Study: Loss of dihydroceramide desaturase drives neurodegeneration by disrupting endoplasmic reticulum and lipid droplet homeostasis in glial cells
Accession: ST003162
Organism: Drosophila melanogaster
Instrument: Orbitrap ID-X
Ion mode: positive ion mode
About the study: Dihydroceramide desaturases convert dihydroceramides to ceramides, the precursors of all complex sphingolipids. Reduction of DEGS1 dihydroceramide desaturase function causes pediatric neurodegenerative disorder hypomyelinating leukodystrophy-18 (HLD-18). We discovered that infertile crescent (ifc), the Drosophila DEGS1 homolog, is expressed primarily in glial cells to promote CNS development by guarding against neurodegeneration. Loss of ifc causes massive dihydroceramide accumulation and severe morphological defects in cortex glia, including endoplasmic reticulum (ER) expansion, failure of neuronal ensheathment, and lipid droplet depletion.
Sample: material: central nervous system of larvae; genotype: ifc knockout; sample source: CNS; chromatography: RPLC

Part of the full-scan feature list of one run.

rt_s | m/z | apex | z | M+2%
760 | 1005.447 | 5.6e4 | 1 | -
760 | 225.207 | 8.4e4 | - | -
762 | 304.888 | 6.2e4 | - | -
763 | 840.523 | 4.2e4 | 1 | -
764 | 722.501 | 5.0e4 | - | -
765 | 634.444 | 5.2e4 | - | -
765 | 764.546 | 5.1e4 | - | -
765 | 694.468 | 4.1e4 | 1 | -
770 | 754.463 | 5.5e4 | 1 | -
777 | 434.855 | 5.5e4 | - | -
778 | 327.895 | 7.9e4 | - | -
779 | 682.773 | 5.0e4 | - | -
782 | 690.507 | 7.7e4 | 1 | -
782 | 1018.733 | 4.3e4 | 1 | -
782 | 576.466 | 4.1e4 | 1 | -
782 | 590.481 | 2.2e5 | 1 | 7
782 | 833.517 | 2.0e5 | 1 | 15
782 | 548.434 | 1.8e5 | 1 | -
782 | 855.499 | 1.6e5 | 1 | 14
782 | 878.575 | 1.5e5 | 1 | 15
782 | 604.497 | 1.4e5 | 1 | 7
782 | 961.651 | 8.4e4 | - | -
782 | 1004.718 | 6.8e4 | 1 | 20
782 | 877.481 | 5.7e4 | 1 | -
782 | 1031.463 | 5.0e4 | 1 | -
783 | 573.488 | 1.9e5 | 1 | 8
783 | 955.569 | 1.3e5 | 1 | 22
783 | 939.595 | 9.1e4 | 1 | 21
783 | 1053.444 | 4.8e4 | 1 | -
784 | 503.887 | 1.7e5 | 2 | -
784 | 1006.766 | 9.8e4 | 1 | -
785 | 660.460 | 5.8e4 | - | -
787 | 736.491 | 4.9e4 | - | -
788 | 242.917 | 2.2e5 | - | -
788 | 740.546 | 6.7e4 | - | -
788 | 730.529 | 4.4e4 | - | -
789 | 698.499 | 7.8e4 | 1 | -
789 | 670.468 | 4.0e4 | 1 | -
791 | 736.512 | 1.1e5 | 1 | 10
792 | 547.472 | 6.1e4 | 1 | -
794 | 780.478 | 8.0e4 | 1 | -
796 | 376.313 | 8.9e4 | 2 | -
796 | 787.596 | 9.9e4 | - | -
798 | 751.619 | 2.9e5 | 1 | -
798 | 573.488 | 2.2e5 | 1 | 11
798 | 855.499 | 2.1e5 | 1 | 16
798 | 833.517 | 2.0e5 | 1 | 14
798 | 660.460 | 7.5e4 | 1 | -
798 | 877.481 | 6.2e4 | 1 | 16
798 | 1031.462 | 5.9e4 | 1 | -
798 | 788.600 | 5.1e4 | 1 | 27
798 | 1053.444 | 4.3e4 | 1 | -
798 | 878.575 | 1.6e5 | 1 | 17
801 | 750.558 | 9.9e4 | 1 | 13
801 | 764.574 | 4.9e4 | - | -
802 | 708.511 | 5.0e4 | - | -
803 | 321.878 | 4.2e4 | - | -
803 | 224.907 | 4.7e4 | - | -
804 | 716.522 | 5.2e4 | 1 | -
805 | 725.518 | 4.4e4 | - | -
806 | 776.520 | 7.2e4 | 1 | -
806 | 766.561 | 6.3e4 | 1 | 18
806 | 724.514 | 7.5e4 | - | -
807 | 547.823 | 4.8e4 | - | -
810 | 936.568 | 3.9e4 | - | -
813 | 903.497 | 1.2e5 | 1 | 16
813 | 1057.478 | 9.0e4 | 1 | 18
813 | 1079.460 | 7.7e4 | 1 | -
813 | 904.591 | 2.9e5 | 1 | 19
813 | 859.533 | 2.9e5 | 1 | 17
813 | 762.528 | 6.5e4 | 1 | -
813 | 897.482 | 3.8e4 | 1 | -
814 | 599.503 | 2.8e5 | 1 | 12
814 | 1101.442 | 5.2e4 | 1 | 21
814 | 529.392 | 8.2e4 | 1 | -
814 | 616.497 | 5.8e4 | - | -
814 | 621.496 | 4.0e4 | - | -
815 | 708.457 | 4.3e4 | 1 | -
815 | 592.461 | 3.8e4 | 1 | -
816 | 547.403 | 6.2e4 | 1 | -
817 | 574.450 | 5.7e4 | 1 | -
817 | 630.512 | 4.3e4 | - | -
821 | 642.210 | 2.4e5 | 1 | 29
821 | 264.899 | 7.0e4 | - | -
821 | 670.242 | 5.7e4 | 1 | 41
823 | 711.494 | 7.8e4 | - | -
823 | 754.562 | 1.6e5 | 1 | 16
823 | 653.441 | 6.0e4 | - | -
823 | 697.479 | 4.1e4 | - | -
824 | 726.530 | 1.3e5 | 1 | -
824 | 829.570 | 1.0e5 | 1 | 15
824 | 982.458 | 9.2e4 | 1 | 19
824 | 1004.439 | 7.2e4 | 1 | -
824 | 1026.421 | 5.2e4 | 1 | -
824 | 822.460 | 4.3e4 | - | -
825 | 828.476 | 1.2e5 | 1 | 17
825 | 960.476 | 6.1e4 | 1 | 19
829 | 780.554 | 2.7e5 | 1 | 13
829 | 633.497 | 5.3e4 | 1 | -
829 | 804.489 | 4.9e4 | - | -
829 | 504.389 | 5.9e4 | 2 | -
829 | 1007.769 | 4.9e4 | 1 | -
830 | 503.887 | 8.8e4 | - | -
830 | 253.239 | 7.0e4 | - | -
830 | 811.482 | 7.0e4 | 1 | -
830 | 662.475 | 6.1e4 | 1 | -
830 | 788.478 | 5.6e4 | 1 | -
830 | 1100.413 | 5.2e4 | - | -
831 | 902.468 | 1.5e5 | 1 | 10
831 | 734.473 | 1.4e5 | 1 | 12
831 | 924.450 | 9.6e4 | 1 | 13
831 | 1006.766 | 7.6e4 | - | -
831 | 946.432 | 5.5e4 | 1 | -
831 | 756.455 | 4.8e4 | 1 | -
831 | 298.347 | 4.1e4 | - | -
831 | 910.437 | 3.9e4 | 1 | -
832 | 575.445 | 5.3e4 | - | -
832 | 539.374 | 1.0e5 | - | -
832 | 590.481 | 7.7e4 | 1 | -
832 | 561.430 | 6.7e4 | 1 | -
834 | 618.513 | 3.0e5 | 1 | 9
834 | 605.500 | 1.7e5 | 1 | -
834 | 552.197 | 7.1e4 | 1 | -
834 | 532.384 | 5.1e4 | - | -
834 | 620.437 | 4.9e4 | - | -
834 | 519.399 | 4.1e4 | - | -
835 | 225.207 | 1.1e5 | 1 | -
836 | 823.604 | 1.1e5 | 1 | 14
836 | 1030.448 | 4.0e4 | - | -
837 | 1051.426 | 5.1e4 | 1 | -
837 | 532.384 | 4.1e4 | - | -
838 | 847.466 | 5.6e4 | 1 | 17
838 | 853.481 | 1.7e5 | 1 | -
838 | 1007.463 | 9.7e4 | 1 | 17
838 | 1029.444 | 9.0e4 | - | -
838 | 679.457 | 4.2e4 | - | -
838 | 832.503 | 2.1e5 | 1 | 7
838 | 780.577 | 1.5e5 | 1 | 20
838 | 752.546 | 9.5e4 | 1 | -
838 | 723.494 | 4.4e4 | 1 | -
839 | 737.510 | 7.0e4 | 1 | -
840 | 636.460 | 1.6e5 | 1 | -
843 | 612.483 | 1.1e5 | 1 | -
845 | 973.451 | 5.4e4 | - | -
845 | 1057.424 | 5.4e4 | 1 | -
845 | 820.507 | 1.3e5 | - | -
845 | 966.432 | 7.7e4 | 1 | -
846 | 950.465 | 2.6e5 | 1 | -
846 | 731.572 | 1.2e5 | - | -
846 | 944.450 | 1.0e5 | 1 | 15
846 | 972.447 | 1.3e5 | - | -
846 | 775.579 | 1.1e5 | 1 | -
846 | 768.494 | 1.1e5 | 1 | -
846 | 814.490 | 9.0e4 | 1 | -
846 | 1148.410 | 7.4e4 | 1 | -
846 | 851.493 | 6.1e4 | 2 | -
846 | 860.573 | 4.5e4 | - | -
846 | 741.528 | 4.1e4 | 2 | -
847 | 1460.068 | 2.8e5 | 1 | 41
847 | 837.497 | 2.3e5 | 1 | -
847 | 817.643 | 1.4e5 | - | -
847 | 753.021 | 1.1e5 | - | -
847 | 906.502 | 1.1e5 | 1 | 18
847 | 831.658 | 1.0e5 | 1 | 20
847 | 1126.429 | 8.6e4 | 1 | -
847 | 788.591 | 3.0e5 | 1 | 11
847 | 1104.447 | 7.3e4 | 1 | 23
847 | 488.358 | 5.9e4 | - | -
847 | 532.384 | 5.3e4 | - | -
847 | 862.483 | 4.5e4 | 2 | -
847 | 882.478 | 4.0e4 | 1 | -
847 | 856.650 | 3.8e4 | 1 | -
847 | 774.575 | 2.3e5 | - | -
847 | 821.510 | 7.2e4 | - | -
847 | 1170.393 | 4.1e4 | - | -
848 | 831.480 | 4.2e4 | 1 | -
848 | 952.472 | 3.8e4 | - | -
848 | 818.646 | 7.1e4 | - | -
849 | 662.486 | 7.7e4 | - | -
849 | 810.478 | 6.7e4 | - | -
849 | 744.453 | 4.5e4 | - | -
849 | 756.478 | 1.2e5 | 1 | -
849 | 692.540 | 8.1e4 | - | -
850 | 676.518 | 2.3e5 | 1 | 7
850 | 661.482 | 2.1e5 | - | -
850 | 1055.460 | 9.0e4 | - | -
850 | 779.554 | 4.1e4 | - | -
850 | 651.486 | 3.9e4 | - | -
850 | 858.518 | 2.9e5 | - | -
850 | 647.466 | 1.8e5 | 1 | -
850 | 1033.478 | 1.1e5 | - | -
851 | 641.385 | 4.0e4 | 1 | -
851 | 879.497 | 1.8e5 | - | -
852 | 882.597 | 6.9e4 | - | -
852 | 751.619 | 2.6e5 | 1 | 13
852 | 859.521 | 8.2e4 | - | -
852 | 855.568 | 7.9e4 | - | -
852 | 873.481 | 7.7e4 | - | -
852 | 376.313 | 4.7e4 | - | -
852 | 1034.482 | 5.8e4 | - | -
